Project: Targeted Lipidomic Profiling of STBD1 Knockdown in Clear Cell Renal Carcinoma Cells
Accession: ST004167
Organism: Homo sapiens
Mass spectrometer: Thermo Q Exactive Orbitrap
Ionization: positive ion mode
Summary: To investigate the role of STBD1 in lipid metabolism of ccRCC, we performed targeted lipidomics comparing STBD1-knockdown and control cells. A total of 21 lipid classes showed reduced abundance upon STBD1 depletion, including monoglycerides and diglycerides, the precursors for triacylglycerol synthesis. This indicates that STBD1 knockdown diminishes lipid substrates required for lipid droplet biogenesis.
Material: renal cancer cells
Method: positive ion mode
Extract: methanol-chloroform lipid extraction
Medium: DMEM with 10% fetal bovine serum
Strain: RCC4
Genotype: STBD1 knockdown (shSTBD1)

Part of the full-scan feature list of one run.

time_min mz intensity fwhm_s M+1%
15.41 546.401 2.6e4 29 -
15.41 220.133 2.6e4 12 -
15.44 1244.362 3.6e5 5 102
15.44 1243.362 2.9e5 5 -
15.44 740.676 2.7e5 6 -
15.44 909.753 2.2e5 5 -
15.44 606.655 1.8e5 6 -
15.44 723.627 1.2e5 6 51
15.44 270.214 6.7e4 118 -
15.44 313.237 4.9e4 81 -
15.44 309.206 4.0e4 10 -
15.44 432.238 3.7e4 16 -
15.44 227.200 3.3e4 60 -
15.44 342.869 3.1e4 51 -
15.44 262.253 3.1e4 23 -
15.44 258.279 2.8e4 36 -
15.44 453.398 2.7e4 44 -
15.44 388.255 2.7e4 11 -
15.44 327.289 2.6e4 36 -
15.47 766.692 2.5e5 8 51
15.47 771.648 2.3e5 8 46
15.47 944.771 8.5e4 8 65
15.47 949.726 7.6e4 8 63
15.47 928.773 5.6e4 16 88
15.47 1423.962 5.2e4 8 63
15.47 1401.982 4.1e4 10 -
15.47 1446.945 3.4e4 8 -
15.49 1419.007 4.5e4 11 88
15.49 722.529 2.5e4 51 -
15.52 797.664 1.5e5 12 58
15.52 792.708 1.5e5 10 59
15.52 1449.979 8.6e4 10 74
15.52 1445.023 8.5e4 10 91
15.52 1042.863 7.6e4 8 83
15.52 1427.997 7.2e4 10 92
15.52 847.680 6.5e4 7 57
15.52 842.724 5.5e4 15 -
15.52 1471.958 4.9e4 8 86
15.52 843.729 4.8e4 13 -
15.52 1493.943 3.9e4 10 90
15.52 813.638 3.5e4 10 52
15.55 573.489 3.4e4 18 36
15.57 1475.994 7.8e4 8 95
15.57 1471.038 7.5e4 11 98
15.57 1454.011 7.5e4 10 85
15.57 620.671 6.2e4 7 -
15.57 1068.879 5.7e4 7 81
15.57 1497.977 4.9e4 10 87
15.57 1012.832 4.5e4 7 -
15.57 519.531 3.7e4 10 87
15.57 599.504 3.6e4 19 -
15.57 1058.873 3.6e4 13 80
15.57 1032.858 3.3e4 10 63
15.57 1038.053 2.8e4 10 -
15.60 728.619 1.7e5 5 50
15.60 970.787 1.3e5 8 77
15.60 975.742 1.3e5 11 65
15.60 723.663 8.9e4 5 49
15.60 1001.757 6.6e4 8 -
15.60 744.592 5.0e4 10 -
15.60 367.336 3.6e4 13 -
15.60 1519.958 3.5e4 13 78
15.60 991.716 3.4e4 10 -
15.63 823.679 1.6e5 12 58
15.63 996.802 6.2e4 6 96
15.63 839.653 3.3e4 13 -
15.65 818.724 1.7e5 13 50
15.65 849.695 1.7e5 19 68
15.65 845.743 1.1e5 19 -
15.65 865.669 3.9e4 11 -
15.68 894.755 2.9e5 8 61
15.68 899.710 2.6e5 8 56
15.68 868.740 1.5e5 7 66
15.68 873.695 1.4e5 7 69
15.68 915.685 7.5e4 8 67
15.68 759.647 4.6e4 7 -
15.68 889.669 3.6e4 13 -
15.71 369.352 1.3e5 11 30
15.71 785.663 1.1e5 8 51
15.71 780.708 1.1e5 8 75
15.71 941.701 4.5e4 10 59
15.71 702.538 3.1e4 53 -
15.71 279.195 2.4e4 28 -
15.74 1303.366 4.9e5 7 -
15.74 1318.382 3.4e5 7 86
15.74 920.770 2.3e5 10 58
15.74 1317.381 2.2e5 7 -
15.74 925.726 1.9e5 10 68
15.74 801.853 9.7e4 10 53
15.74 1322.378 9.4e4 7 -
15.74 811.679 8.2e4 11 64
15.74 381.298 2.8e4 70 -
15.74 672.526 2.4e4 34 -
15.76 806.723 9.5e4 13 65
15.76 882.756 3.3e4 18 80
15.76 887.710 2.9e4 16 -
15.79 972.802 2.2e5 8 62
15.79 946.786 2.1e5 8 75
15.79 951.741 2.1e5 8 73
15.79 575.504 2.0e5 16 46
15.79 977.758 1.8e5 8 74
15.79 1473.973 6.3e4 11 95
15.79 967.715 4.5e4 10 64
15.79 993.730 4.3e4 10 -
15.79 1425.976 4.2e4 10 60
15.82 827.869 4.8e5 8 64
15.82 1430.012 1.2e5 11 83
15.82 1447.038 1.2e5 11 99
15.82 1451.994 1.1e5 11 92
15.82 832.739 7.8e4 11 70
15.82 837.695 6.7e4 11 44
15.82 473.265 6.5e4 11 -
15.82 1495.959 5.5e4 10 80
15.82 683.682 4.0e4 6 -
15.82 1403.997 3.5e4 11 77
15.82 1421.022 3.3e4 8 98
15.82 442.401 2.5e4 6 -
15.82 503.320 2.4e4 24 -
15.84 875.710 4.0e5 8 58
15.84 601.519 3.1e5 13 46
15.84 1473.054 1.5e5 10 83
15.84 1478.010 1.3e5 11 86
15.84 1456.027 1.3e5 10 88
15.84 1499.990 7.3e4 10 80
15.84 891.684 7.1e4 11 50
15.84 1459.037 2.8e4 13 -
15.84 275.277 2.6e4 32 -
15.84 1481.027 2.5e4 16 -
15.87 870.755 4.9e5 13 59
15.87 844.739 2.0e5 19 -
15.87 757.668 9.1e4 6 61
15.87 858.755 8.2e4 14 58
15.87 863.711 7.4e4 8 58
15.87 918.703 5.8e4 11 -
15.87 1521.973 5.0e4 10 -
15.87 813.890 3.7e4 8 -
15.90 908.771 1.0e5 6 57
15.90 913.726 8.8e4 5 69
15.90 939.741 5.4e4 6 -
15.90 311.258 3.7e4 39 -
15.90 385.294 3.1e4 109 -
15.90 297.206 2.6e4 40 -
15.90 298.274 2.6e4 25 -
15.92 1070.894 2.9e5 8 85
15.92 815.653 2.5e5 6 58
15.92 878.818 1.9e5 5 -
15.92 836.771 1.9e5 6 76
15.92 495.441 1.9e5 8 -
15.92 549.488 1.6e5 8 31
15.92 864.801 1.4e5 6 -
15.92 810.753 1.4e5 9 -
15.92 523.473 1.3e5 8 -
15.92 1048.911 1.2e5 8 67
15.92 850.786 1.0e5 5 -
15.92 521.457 9.7e4 6 -
15.92 1074.926 8.1e4 8 -
15.92 516.332 6.9e4 53 -
15.92 935.789 6.7e4 10 -
15.92 644.495 3.5e4 103 -
15.92 219.210 3.2e4 21 -
15.92 353.112 3.2e4 39 -
15.92 372.347 2.7e4 60 -
15.92 485.468 2.6e4 50 -
15.92 221.153 2.4e4 39 -
15.95 901.726 6.1e5 13 62
15.95 1378.387 3.8e5 5 131
15.95 1096.909 2.5e5 6 93
15.95 841.669 1.8e5 8 49
15.95 789.854 1.4e5 6 53
15.95 862.786 1.2e5 8 53
15.95 998.817 1.1e5 19 84
15.95 904.832 9.7e4 8 51
15.95 1024.832 9.2e4 8 57
15.95 295.227 9.1e4 392 -
15.95 1003.773 7.7e4 17 76
15.95 589.519 5.8e4 14 -
15.95 283.175 5.0e4 39 -
15.95 241.216 4.8e4 53 -
15.95 314.277 3.8e4 27 -
15.95 752.564 3.7e4 50 -
15.95 249.185 3.4e4 60 -
15.95 206.190 2.9e4 18 -
15.97 1392.401 2.4e5 6 101
15.97 867.684 1.3e5 8 64
15.97 917.700 1.1e5 19 -
15.97 452.395 6.8e4 116 -
15.97 302.305 5.0e4 29 -
15.97 353.268 2.8e4 100 -
15.97 547.473 2.4e4 6 -
15.97 557.446 2.4e4 21 -
16.00 888.805 7.0e4 8 55
16.00 414.269 2.6e4 14 -
16.03 416.215 1.1e5 53 -
16.03 736.548 1.0e5 11 -
16.03 454.233 9.5e4 191 -
16.03 930.848 7.1e4 11 77
16.03 279.159 4.2e4 53 -
16.03 917.835 4.1e4 8 -
16.03 234.221 3.5e4 27 -
16.03 327.289 2.8e4 8 -
16.05 714.618 4.6e5 6 50
16.05 910.786 2.5e5 8 56
16.05 915.742 1.4e5 6 40
16.05 884.771 1.2e5 8 84
16.05 893.699 1.1e5 10 -
16.05 250.988 9.8e4 80 -
16.05 889.726 8.9e4 14 63
16.05 942.848 8.8e4 6 60
16.05 914.819 8.2e4 8 59
16.05 956.864 8.1e4 8 67
16.05 941.757 6.2e4 13 89
16.05 440.217 5.8e4 131 -
16.05 880.735 4.6e4 7 -
16.05 242.120 4.1e4 24 -
16.05 263.237 3.5e4 50 -
16.05 568.567 3.1e4 42 -
16.05 330.336 3.0e4 10 -
16.05 225.185 2.9e4 55 -
16.05 342.308 2.8e4 39 -
16.05 275.277 2.7e4 8 -
16.08 953.757 5.9e5 8 59
16.08 897.774 5.8e5 7 -
16.08 1000.832 2.4e5 10 89
16.08 943.716 2.1e5 7 -
16.08 1005.788 1.9e5 8 50
16.08 936.801 1.6e5 10 67
16.08 1458.041 1.1e5 11 99
16.08 964.831 9.6e4 8 -
16.08 980.775 8.5e4 16 -
16.08 1423.036 8.2e4 10 65
16.08 1480.024 8.2e4 13 85
16.08 1006.879 8.0e4 7 83
16.08 1502.005 7.5e4 8 51
16.08 1406.011 7.4e4 8 89
16.08 1449.051 6.8e4 11 84
16.08 1454.008 6.8e4 11 75
16.08 1427.993 6.3e4 10 90
16.08 1432.024 6.1e4 11 84
16.08 757.668 5.9e4 7 -
16.08 963.818 5.4e4 10 -
16.08 488.395 3.8e4 142 -
16.08 428.385 3.6e4 37 -
16.08 342.869 2.8e4 16 -
16.11 813.694 5.7e5 8 53
16.11 782.723 4.1e5 8 48
16.11 787.679 2.5e5 7 54
16.11 1026.848 1.1e5 8 84
16.11 969.731 1.1e5 8 50
16.11 892.831 6.6e4 7 -
16.11 990.848 5.8e4 13 -
16.11 1477.076 4.7e4 10 -
16.11 658.511 4.6e4 239 -
16.11 239.148 4.5e4 19 -
16.11 1077.938 4.0e4 6 -
16.11 563.503 3.9e4 13 -
16.11 228.232 3.6e4 73 -
16.11 1475.986 3.4e4 11 92
16.11 258.279 3.2e4 11 -
16.14 839.710 5.7e5 6 60
16.14 1475.068 1.2e5 13 -
16.14 556.442 8.0e4 60 -
16.14 271.227 7.9e4 357 -
16.14 540.447 7.9e4 60 -
16.14 230.248 6.4e4 55 -
16.14 918.846 5.4e4 8 -
16.14 483.409 5.2e4 29 -
16.14 276.196 4.7e4 32 -
16.14 237.221 4.5e4 60 -
16.14 497.424 3.7e4 19 -
16.14 358.368 3.6e4 11 -
16.14 265.003 3.5e4 32 -
16.14 488.301 3.4e4 42 -
16.14 318.300 3.4e4 37 -
16.14 536.577 3.3e4 39 -
16.14 615.488 3.1e4 60 -
16.14 327.201 2.7e4 34 -
16.16 453.229 5.4e5 194 -
16.16 865.725 3.8e5 7 51
16.16 974.817 2.5e5 19 92
16.16 750.559 2.1e5 343 -
16.16 979.773 1.6e5 16 -
16.16 384.347 8.7e4 108 -
16.16 425.198 8.1e4 190 -
16.16 239.225 6.3e4 186 -
16.16 881.700 5.9e4 7 -
16.16 576.418 5.1e4 8 -
16.16 628.500 4.7e4 48 -
16.16 299.222 4.7e4 50 -
16.16 265.179 4.4e4 37 -
16.16 579.530 3.7e4 11 -
16.16 512.504 3.2e4 26 -
16.19 352.108 2.6e5 191 -
16.19 891.741 1.8e5 6 -
16.19 468.390 1.0e5 55 -
16.19 384.334 6.3e4 21 -
16.19 328.256 4.9e4 13 -
16.19 339.289 4.5e4 30 -
16.19 474.285 4.3e4 26 -
16.19 243.942 4.0e4 71 -
16.19 239.200 3.9e4 26 -
16.19 935.747 3.9e4 11 -
16.19 264.196 3.6e4 27 -
16.19 239.164 3.5e4 26 -
16.19 206.894 3.0e4 53 -
16.19 291.195 2.6e4 11 -
16.22 886.786 3.5e5 12 74
16.22 966.849 2.1e5 5 -
16.22 981.787 1.7e5 16 -
16.22 982.879 1.6e5 5 -
16.22 994.880 1.5e5 6 -
16.22 1009.898 1.3e5 5 -
16.27 902.742 6.4e5 4 -
16.27 976.834 6.0e5 9 90
16.27 892.713 5.8e5 4 -
16.27 269.211 4.7e5 322 -
16.27 299.258 3.8e5 6 -
16.27 395.907 2.9e5 9 -
16.27 274.274 2.7e5 149 -
16.27 526.432 1.9e5 315 -
16.27 571.462 1.4e5 14 -
16.29 1665.492 7.0e5 6 -
16.29 906.849 6.1e5 6 74
16.29 603.535 5.7e5 8 35
16.29 892.828 4.6e5 6 -
16.29 843.684 4.1e5 8 -
16.29 865.804 3.9e5 4 -
16.29 878.817 3.8e5 11 -
16.29 251.200 3.2e5 117 -
16.29 912.801 3.1e5 16 67
16.29 502.317 1.8e5 252 -
16.29 279.232 1.7e5 363 -
16.29 282.279 1.7e5 19 -
16.29 751.562 1.2e5 92 -
16.32 890.818 6.3e5 8 -
16.32 870.703 3.3e5 5 -
16.32 512.416 1.9e5 19 -
16.32 852.794 1.7e5 5 -
16.32 800.785 1.7e5 5 -
16.34 958.879 4.2e5 6 -
16.34 938.816 3.9e5 12 74
16.34 895.716 3.8e5 9 64
16.34 869.700 2.7e5 6 -
16.34 661.075 2.1e5 12 68
16.34 601.519 2.0e5 12 -
16.37 943.773 1.7e5 5 -
16.37 922.735 1.4e5 7 -
16.37 985.899 1.2e5 7 -
16.37 971.883 9.6e4 7 -
16.37 440.216 6.4e4 12 -
16.40 352.108 2.5e5 26 -
16.40 235.205 6.0e4 12 -
16.40 554.587 5.9e4 13 -
16.40 239.224 4.4e4 23 -
16.40 284.295 4.0e4 12 -
16.40 252.232 3.2e4 10 -
16.40 963.775 2.6e4 10 -
16.42 697.589 4.6e5 6 -
16.42 780.744 4.0e5 5 -
16.42 785.700 3.7e5 5 -
16.42 1002.848 2.3e5 16 90
16.42 790.807 1.4e5 40 -
16.42 509.493 1.2e5 6 -
16.42 1007.804 7.5e4 7 -
16.42 718.737 7.0e4 13 -
16.42 584.473 5.7e4 13 -
16.42 237.221 5.5e4 12 -
16.42 341.232 5.4e4 10 -
16.42 279.159 5.2e4 12 -
16.42 432.238 4.8e4 6 -
16.42 1034.911 4.7e4 6 -
16.42 488.301 4.6e4 12 -
16.42 263.237 4.0e4 12 -
16.42 251.164 2.8e4 12 -
16.45 815.710 7.0e5 8 63
16.45 563.504 3.6e5 6 -
16.45 526.293 2.5e5 8 39
16.45 537.488 2.0e5 5 25
16.45 589.519 1.9e5 5 -
16.45 883.716 1.6e5 6 -
16.45 806.760 1.4e5 8 70
16.45 857.699 1.4e5 8 -
16.45 452.395 1.1e5 245 -
16.45 748.527 1.1e5 8 -
16.45 535.509 1.1e5 6 -
16.45 811.717 1.0e5 8 -
16.45 1008.895 9.0e4 10 82
16.45 856.775 8.7e4 8 -
16.45 911.744 8.6e4 8 -
16.45 591.535 7.8e4 6 -
16.45 286.238 6.6e4 10 -
16.45 561.524 5.5e4 10 -
16.45 396.408 5.3e4 13 -
16.45 527.435 5.3e4 12 -
16.45 407.333 5.1e4 12 -
16.45 680.480 4.9e4 12 -
16.45 209.153 4.3e4 12 -
16.45 658.511 4.2e4 12 -
16.45 227.127 4.2e4 12 -
16.45 276.195 3.9e4 12 -
16.45 385.295 3.6e4 10 -
